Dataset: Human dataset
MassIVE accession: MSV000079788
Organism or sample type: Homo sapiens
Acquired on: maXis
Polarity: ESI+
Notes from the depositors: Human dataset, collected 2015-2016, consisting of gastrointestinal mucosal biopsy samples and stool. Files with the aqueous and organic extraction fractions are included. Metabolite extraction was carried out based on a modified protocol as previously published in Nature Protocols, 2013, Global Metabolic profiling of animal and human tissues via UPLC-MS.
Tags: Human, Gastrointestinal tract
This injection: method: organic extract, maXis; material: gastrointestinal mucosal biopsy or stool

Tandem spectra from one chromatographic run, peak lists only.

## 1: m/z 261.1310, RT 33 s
(108.073 13)
(114.983 12)
(130.122 11)
(135.947 10)
(149.066 10)
(157.043 10)
(157.098 10)
(166.978 11)
(173.985 11)
(177.026 11)
(179.015 10)
(183.864 10)
(208.891 11)
(220.083 9)
(225.042 11)
(235.899 11)
(237.961 12)
(261.128 100)

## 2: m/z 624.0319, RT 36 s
(477.988 5)
(540.004 13)
(622.029 100)

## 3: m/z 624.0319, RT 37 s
(477.988 6)
(540.005 13)
(558.014 4)
(622.029 100)

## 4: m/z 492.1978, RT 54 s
(152.038 13)
(170.047 18)
(172.044 100)
(190.055 96)
(191.058 19)
(208.065 73)
(226.075 15)
(265.122 42)
(266.030 43)
(283.134 48)
(284.041 59)
(285.128 93)
(301.142 24)
(302.053 58)
(303.137 87)
(304.144 13)
(379.113 60)
(397.122 59)

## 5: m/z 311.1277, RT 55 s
(114.093 30)
(134.964 15)
(151.078 10)
(152.037 41)
(153.984 10)
(159.061 18)
(170.049 53)
(172.050 10)
(188.058 36)
(197.095 10)
(198.044 100)
(198.095 20)
(199.042 12)
(216.054 86)
(234.065 33)
(235.067 13)
(283.127 12)
(299.104 37)

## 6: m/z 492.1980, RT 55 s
(152.036 16)
(170.049 12)
(172.044 100)
(190.055 96)
(191.062 12)
(208.066 68)
(265.119 35)
(266.032 28)
(283.133 60)
(284.040 56)
(285.128 82)
(286.132 13)
(301.144 33)
(302.051 53)
(303.137 88)
(304.143 22)
(379.117 51)
(397.124 39)

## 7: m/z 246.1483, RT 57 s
(105.986 4)
(114.093 6)
(130.036 4)
(133.065 17)
(136.073 100)
(142.070 25)
(148.116 4)
(151.076 70)
(152.039 27)
(153.074 6)
(154.087 6)
(157.018 4)
(160.081 13)
(170.049 57)
(188.059 44)
(199.112 7)
(206.065 10)
(221.998 6)

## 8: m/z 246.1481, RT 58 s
(114.094 27)
(133.063 17)
(136.074 100)
(142.070 33)
(144.066 12)
(151.076 90)
(152.038 33)
(160.080 49)
(168.030 13)
(170.048 69)
(171.052 16)
(174.041 7)
(188.059 44)
(189.069 8)
(199.114 11)
(206.072 24)
(211.100 6)
(221.998 6)

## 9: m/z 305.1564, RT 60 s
(52.988 5)
(114.091 11)
(133.065 11)
(133.162 5)
(142.069 39)
(144.068 6)
(151.076 100)
(152.037 17)
(153.041 7)
(160.080 37)
(162.076 5)
(170.047 26)
(172.046 6)
(188.059 14)
(199.113 41)
(200.111 5)
(265.123 5)
(305.156 98)

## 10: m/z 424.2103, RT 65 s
(152.039 6)
(170.048 8)
(188.059 6)
(198.044 90)
(199.047 7)
(216.054 100)
(217.057 7)
(234.064 37)
(311.127 26)
(312.129 4)
(329.136 7)

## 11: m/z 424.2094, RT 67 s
(152.037 6)
(170.049 7)
(188.060 5)
(198.043 74)
(199.045 10)
(216.054 100)
(217.057 7)
(234.065 26)
(311.127 30)
(312.128 6)
(329.137 8)

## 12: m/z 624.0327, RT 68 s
(477.988 7)
(540.005 13)
(558.015 4)
(622.029 100)

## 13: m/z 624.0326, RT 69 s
(477.989 6)
(540.004 13)
(558.015 4)
(622.029 100)

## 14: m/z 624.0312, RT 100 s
(477.988 6)
(540.005 11)
(558.015 4)
(622.029 100)

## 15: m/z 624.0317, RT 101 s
(477.989 6)
(540.005 13)
(558.015 5)
(622.029 100)

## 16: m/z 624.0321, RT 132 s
(477.988 5)
(540.004 12)
(558.016 5)
(622.029 100)

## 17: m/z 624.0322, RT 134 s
(477.988 5)
(540.004 14)
(622.029 100)

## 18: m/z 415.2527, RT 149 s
(120.082 20)
(129.103 33)
(130.104 22)
(133.086 100)
(146.170 12)
(147.115 25)
(155.101 13)
(169.000 13)
(177.111 44)
(183.159 13)
(199.114 15)
(212.049 12)
(212.144 17)
(246.179 19)
(269.140 13)
(291.110 13)
(307.131 13)
(342.149 13)

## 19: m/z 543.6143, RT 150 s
(116.073 22)
(127.049 20)
(129.102 46)
(130.092 21)
(155.121 18)
(161.092 17)
(171.147 17)
(183.111 27)
(201.125 26)
(213.087 66)
(226.154 100)
(240.136 17)
(284.123 55)
(284.154 18)
(295.124 18)
(327.162 17)
(337.183 22)
(471.325 24)

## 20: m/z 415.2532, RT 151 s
(110.072 100)
(129.102 46)
(136.085 15)
(143.119 26)
(157.062 53)
(171.112 15)
(175.073 21)
(177.114 15)
(178.133 21)
(181.108 30)
(183.117 15)
(192.074 32)
(203.065 16)
(209.103 40)
(229.118 17)
(251.152 24)
(286.141 15)
(348.162 16)

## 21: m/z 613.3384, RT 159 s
(181.085 4)
(185.152 3)
(196.113 4)
(227.119 4)
(241.119 3)
(252.149 3)
(297.168 3)
(309.169 4)
(323.145 4)
(334.094 4)
(342.159 4)
(384.448 4)
(417.255 3)
(433.038 3)
(453.544 3)
(486.252 3)
(490.236 4)
(613.339 100)

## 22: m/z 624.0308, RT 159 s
(477.987 6)
(540.005 13)
(558.015 5)
(622.028 100)

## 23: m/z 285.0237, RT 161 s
(92.052 12)
(108.046 82)
(109.049 11)
(130.018 13)
(156.013 100)
(157.016 5)

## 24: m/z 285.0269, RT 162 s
(92.052 18)
(108.047 100)
(109.050 6)
(130.020 16)
(132.017 4)
(156.015 91)
(157.017 6)

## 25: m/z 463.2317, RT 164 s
(110.072 100)
(116.073 15)
(120.082 52)
(121.086 16)
(129.103 18)
(130.089 18)
(136.077 89)
(166.061 18)
(174.093 17)
(192.101 16)
(193.102 16)
(207.126 18)
(235.119 35)
(237.124 39)
(257.140 20)
(282.119 14)
(283.147 18)
(400.163 15)

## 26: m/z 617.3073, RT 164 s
(110.072 39)
(120.082 18)
(136.077 25)
(147.114 20)
(156.013 27)
(166.063 15)
(183.064 18)
(235.122 33)
(237.125 100)
(255.123 21)
(265.120 24)
(285.023 29)
(285.137 13)
(287.018 17)
(329.160 55)
(330.161 22)
(540.013 13)
(604.334 15)

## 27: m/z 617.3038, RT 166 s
(110.073 9)
(136.075 11)
(147.113 10)
(156.012 9)
(166.063 9)
(183.065 7)
(235.122 6)
(237.122 26)
(238.127 8)
(265.115 13)
(285.021 11)
(313.162 27)
(321.130 100)
(322.132 11)
(329.159 14)
(341.151 8)
(475.991 6)
(540.000 20)

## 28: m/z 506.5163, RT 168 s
(103.059 25)
(110.072 52)
(120.081 100)
(129.104 33)
(133.067 26)
(141.105 25)
(163.035 25)
(169.096 52)
(173.128 22)
(201.125 23)
(209.103 58)
(223.158 26)
(262.129 33)
(279.121 37)
(280.139 50)
(281.137 23)
(308.170 24)
(393.221 23)

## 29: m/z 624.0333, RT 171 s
(477.989 5)
(540.005 10)
(622.029 100)

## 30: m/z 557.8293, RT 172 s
(102.066 75)
(116.070 23)
(124.082 50)
(133.063 31)
(133.086 100)
(134.092 25)
(144.079 23)
(155.097 27)
(177.114 64)
(181.082 27)
(221.137 45)
(227.054 25)
(245.069 41)
(253.137 31)
(269.143 24)
(295.104 24)
(401.233 24)
(435.193 27)

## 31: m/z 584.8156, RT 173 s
(102.069 12)
(110.073 20)
(120.081 15)
(124.080 12)
(128.108 10)
(129.104 17)
(133.085 24)
(155.096 12)
(169.096 12)
(173.127 9)
(177.113 9)
(209.100 9)
(280.138 10)
(298.141 11)
(393.225 10)
(466.272 9)
(582.320 100)
(582.820 73)

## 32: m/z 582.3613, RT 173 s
(102.070 42)
(110.075 88)
(120.086 30)
(133.089 100)
(134.089 25)
(146.096 27)
(155.102 29)
(166.092 36)
(169.097 35)
(177.116 60)
(199.122 35)
(221.139 32)
(244.138 25)
(260.114 26)
(268.165 30)
(280.146 46)
(365.235 31)
(476.263 36)

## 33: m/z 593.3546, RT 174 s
(120.083 23)
(129.104 41)
(133.088 100)
(134.095 18)
(144.080 59)
(177.114 59)
(183.143 18)
(221.138 20)
(235.082 18)
(239.132 22)
(309.171 28)
(328.189 18)
(337.181 18)
(368.172 17)
(388.222 19)
(393.220 21)
(401.693 18)
(490.897 17)

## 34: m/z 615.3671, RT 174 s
(110.075 15)
(130.068 17)
(133.089 100)
(144.079 57)
(155.099 40)
(166.092 29)
(177.116 81)
(188.107 39)
(221.138 17)
(265.165 21)
(279.159 13)
(287.152 15)
(325.170 13)
(387.206 17)
(391.204 17)
(435.224 13)
(535.269 14)
(612.829 16)

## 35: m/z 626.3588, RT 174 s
(102.070 14)
(124.084 7)
(133.088 39)
(134.091 6)
(155.102 12)
(168.112 6)
(177.115 28)
(221.141 7)
(309.168 6)
(325.163 6)
(540.013 11)
(541.021 15)
(542.023 7)
(559.026 7)
(622.035 6)
(623.043 100)
(624.044 36)
(626.358 79)

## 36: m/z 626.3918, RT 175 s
(129.109 6)
(133.090 14)
(155.104 6)
(177.117 5)
(309.172 4)
(370.200 4)
(416.978 6)
(457.005 7)
(478.002 5)
(540.024 5)
(541.023 6)
(542.029 4)
(622.034 6)
(622.070 7)
(623.047 100)
(624.049 38)

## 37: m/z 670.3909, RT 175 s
(102.070 18)
(117.093 6)
(124.085 12)
(129.104 6)
(133.089 40)
(144.081 15)
(146.095 12)
(155.103 5)
(166.093 6)
(177.118 25)
(178.120 5)
(179.121 5)
(185.168 5)
(199.128 6)
(210.117 5)
(221.142 6)
(667.882 5)
(670.388 100)

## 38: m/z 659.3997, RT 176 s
(124.084 11)
(133.091 100)
(135.097 10)
(144.083 30)
(155.102 27)
(166.094 21)
(176.101 9)
(177.117 57)
(181.093 10)
(185.168 14)
(188.108 21)
(199.097 10)
(221.146 28)
(243.126 17)
(245.084 10)
(255.129 16)
(531.540 10)
(545.252 9)

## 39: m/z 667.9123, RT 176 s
(102.070 25)
(115.080 16)
(124.085 24)
(133.090 90)
(136.077 13)
(144.081 31)
(146.099 15)
(155.104 29)
(166.095 24)
(177.117 100)
(189.048 13)
(212.100 14)
(221.142 22)
(254.150 20)
(273.113 13)
(307.211 14)
(377.158 13)
(622.037 19)

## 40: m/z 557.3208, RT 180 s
(102.069 45)
(124.081 35)
(133.087 100)
(138.032 24)
(144.078 51)
(146.094 33)
(155.098 21)
(166.089 24)
(168.104 14)
(175.102 16)
(177.113 84)
(188.101 14)
(221.137 26)
(232.129 20)
(437.234 18)
(481.263 18)
(555.308 14)
(555.637 21)

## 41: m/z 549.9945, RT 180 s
(102.068 42)
(124.080 36)
(131.072 11)
(133.087 100)
(134.092 21)
(139.049 11)
(144.076 46)
(146.093 23)
(172.988 11)
(175.095 11)
(177.112 58)
(178.117 15)
(196.085 11)
(204.073 18)
(221.137 18)
(239.154 11)
(375.199 12)
(525.299 15)

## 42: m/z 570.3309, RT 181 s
(102.068 49)
(122.065 16)
(124.082 42)
(133.087 100)
(134.090 25)
(144.078 42)
(146.096 18)
(155.100 19)
(160.046 18)
(166.090 40)
(175.093 21)
(177.112 100)
(184.075 28)
(188.103 34)
(198.128 17)
(221.139 16)
(393.212 22)
(525.279 16)

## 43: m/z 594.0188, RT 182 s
(102.068 54)
(124.082 37)
(125.026 11)
(133.086 100)
(144.075 31)
(155.097 18)
(166.086 29)
(177.111 51)
(183.066 14)
(184.071 26)
(190.121 17)
(195.034 15)
(218.096 11)
(251.123 16)
(287.147 11)
(306.926 13)
(307.147 12)
(330.178 12)

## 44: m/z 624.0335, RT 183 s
(477.987 5)
(540.004 12)
(558.012 6)
(622.027 100)

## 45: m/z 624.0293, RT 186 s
(477.986 6)
(540.003 17)
(558.013 4)
(622.027 100)

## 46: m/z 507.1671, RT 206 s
(105.071 9)
(133.065 100)
(134.068 11)
(189.022 60)
(207.032 71)
(208.037 10)
(225.043 67)
(226.046 11)
(243.053 70)
(244.055 7)
(282.071 18)
(283.071 9)
(300.081 6)
(328.073 8)
(339.089 19)
(354.052 7)
(357.099 20)
(375.111 38)

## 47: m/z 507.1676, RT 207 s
(105.068 13)
(133.065 89)
(134.071 13)
(139.005 16)
(151.075 11)
(189.023 33)
(207.031 54)
(225.044 100)
(243.052 49)
(244.060 18)
(266.168 11)
(282.063 11)
(283.074 11)
(299.068 13)
(315.061 11)
(328.075 12)
(339.085 18)
(375.109 29)

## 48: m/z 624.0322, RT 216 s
(393.968 4)
(477.988 5)
(540.004 14)
(558.016 5)
(622.029 100)

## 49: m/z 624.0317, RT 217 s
(477.988 5)
(540.005 12)
(558.015 5)
(622.029 100)

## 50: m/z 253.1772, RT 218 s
(110.066 10)
(115.961 10)
(118.014 9)
(118.077 9)
(123.082 14)
(133.969 9)
(149.066 11)
(149.137 9)
(151.082 13)
(167.037 10)
(168.039 14)
(177.092 9)
(183.924 11)
(193.085 10)
(201.895 12)
(209.132 10)
(247.102 11)
(253.178 100)

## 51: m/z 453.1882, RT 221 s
(125.079 8)
(132.933 9)
(133.064 8)
(143.106 8)
(149.059 12)
(167.080 9)
(225.042 8)
(239.122 8)
(252.070 8)
(257.109 8)
(271.047 8)
(272.128 9)
(303.117 8)
(312.000 9)
(313.223 9)
(316.157 8)
(451.259 11)
(453.188 100)

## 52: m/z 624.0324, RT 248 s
(477.988 5)
(540.004 11)
(558.015 5)
(622.029 100)

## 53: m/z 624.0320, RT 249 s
(393.969 4)
(477.989 5)
(540.005 16)
(558.016 5)
(622.029 100)

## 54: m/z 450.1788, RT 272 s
(105.072 10)
(107.088 7)
(119.086 11)
(130.079 6)
(133.066 100)
(133.096 7)
(134.069 22)
(189.022 8)
(203.023 6)
(219.172 11)
(221.034 6)
(222.956 6)
(225.044 14)
(290.143 6)
(313.208 7)
(317.193 7)
(360.244 7)
(427.821 7)

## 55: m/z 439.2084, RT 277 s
(92.033 7)
(105.075 7)
(116.004 7)
(168.866 6)
(173.093 7)
(177.090 7)
(179.111 6)
(221.109 6)
(242.233 6)
(287.333 7)
(290.112 7)
(303.121 7)
(311.143 7)
(323.022 6)
(379.184 6)
(437.193 100)
(437.258 10)
(439.206 25)

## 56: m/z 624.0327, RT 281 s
(393.970 4)
(477.990 5)
(540.005 12)
(558.016 4)
(622.029 100)

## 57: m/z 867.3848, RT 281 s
(169.101 11)
(183.956 10)
(214.077 9)
(260.326 10)
(363.243 9)
(435.237 9)
(437.193 100)
(438.189 23)
(453.187 70)
(453.298 9)
(454.187 18)
(454.238 9)
(472.564 9)
(580.203 9)
(616.205 10)
(672.106 10)
(673.255 9)
(813.115 10)

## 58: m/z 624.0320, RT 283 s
(393.970 5)
(455.986 4)
(477.988 6)
(540.005 12)
(558.015 5)
(622.028 100)

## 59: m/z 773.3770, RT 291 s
(175.015 9)
(231.077 6)
(275.070 6)
(331.130 100)
(332.133 16)
(387.192 67)
(388.194 20)

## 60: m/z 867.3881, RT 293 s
(437.193 60)
(438.196 19)
(439.198 5)
(453.169 100)
(454.175 27)
(455.167 12)
